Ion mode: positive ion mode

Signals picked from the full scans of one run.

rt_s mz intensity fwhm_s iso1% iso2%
74 276.000 4.6e1 5 - -
74 139.006 2.5e1 6 - -
75 489.201 2.4e1 10 - -
75 453.023 1.2e1 3 - -
75 149.068 1.2e1 4 - -
75 494.013 1.2e1 5 - -
76 455.108 1.4e1 3 - -
76 396.039 4.4e1 6 - -
76 544.080 1.6e1 5 - -
76 102.058 1.5e1 4 - -
76 175.123 1.5e1 5 - -
76 143.036 1.4e1 2 - -
76 104.056 1.1e1 4 - -
76 602.073 1.0e1 4 - -
77 157.017 2.6e1 4 - -
77 495.021 2.1e1 7 - -
77 397.040 2.2e1 5 - -
78 476.167 3.3e1 3 - -
78 738.151 2.7e1 6 - -
78 174.079 2.5e1 4 - -
78 515.131 2.2e1 3 - -
78 131.053 1.3e1 5 - -
78 128.075 1.2e1 5 - -
79 127.042 3.8e1 20 - -
79 461.216 2.8e1 5 - -
80 152.060 6.2e1 4 - -
80 130.089 5.5e1 2 - -
80 261.059 2.9e1 4 - -
80 163.061 1.1e1 4 - -
80 189.041 3.5e1 8 - -
80 157.015 3.2e1 4 - -
80 101.025 1.7e1 4 - -
80 133.060 1.4e1 4 - -
82 383.087 5.6e1 5 - -
82 175.114 1.0e1 4 - -
82 489.191 1.0e1 4 - -
82 365.113 3.3e1 7 - -
83 113.968 1.4e1 3 - -
83 391.969 1.0e1 4 - -
84 106.051 1.2e1 4 - -
84 571.057 1.5e1 3 - -
85 275.996 2.1e1 5 - -
85 279.033 1.2e1 4 - -
86 102.055 1.9e1 5 - -
86 484.113 1.9e1 5 - -
86 465.994 1.1e1 5 - -
86 104.056 5.1e1 5 - -
86 102.098 1.5e1 5 - -
86 431.964 1.4e1 4 - -
87 408.000 2.4e1 3 - -
88 106.048 1.0e1 4 - -
88 277.034 6.1e1 7 - -
88 602.093 1.3e1 4 - -
88 476.175 1.0e1 4 - -
89 405.993 2.8e1 4 - -
89 189.044 2.8e1 7 - -
89 308.101 2.2e1 7 - -
89 261.056 1.9e1 7 - -
89 187.033 1.4e1 4 - -
89 451.995 2.0e1 5 - -
89 601.073 1.9e1 5 - -
90 113.028 5.9e1 3 - -
90 125.025 5.4e1 2 - -
90 222.062 3.4e1 4 - -
90 134.047 3.0e1 6 - -
90 244.994 2.4e1 5 - -
90 440.008 3.3e1 6 - -
90 123.006 1.6e1 5 - -
90 304.151 1.0e1 4 - -
91 157.017 4.4e1 9 - -
91 440.979 3.3e1 4 - -
91 409.037 2.8e1 4 - -
91 111.011 5.0e1 6 - -
91 589.068 5.0e1 4 - -
91 588.069 3.6e1 6 - -
91 544.081 3.2e1 5 - -
91 127.043 2.1e1 2 - -
91 175.120 1.7e1 9 - -
91 116.074 1.4e1 3 - -
91 102.058 1.2e1 4 - -
91 433.979 1.1e1 6 - -
92 365.101 2.7e1 5 - -
92 189.127 2.6e1 4 - -
92 287.980 1.9e1 5 - -
92 102.091 1.5e1 2 - -
92 203.060 1.2e1 4 - -
92 406.150 3.3e1 4 - -
92 201.958 1.6e1 5 - -
93 568.136 1.5e1 6 - -
93 130.968 1.2e1 3 - -
94 189.040 1.9e1 7 - -
95 127.043 3.2e1 14 - -
95 397.048 1.4e1 4 - -
96 166.072 2.4e1 5 - -
96 169.015 1.4e1 6 - -
98 115.041 1.6e1 4 - -
99 256.132 3.0e1 7 - -
99 127.039 2.1e1 6 - -
99 134.045 1.2e1 6 - -
99 139.016 1.4e1 4 - -
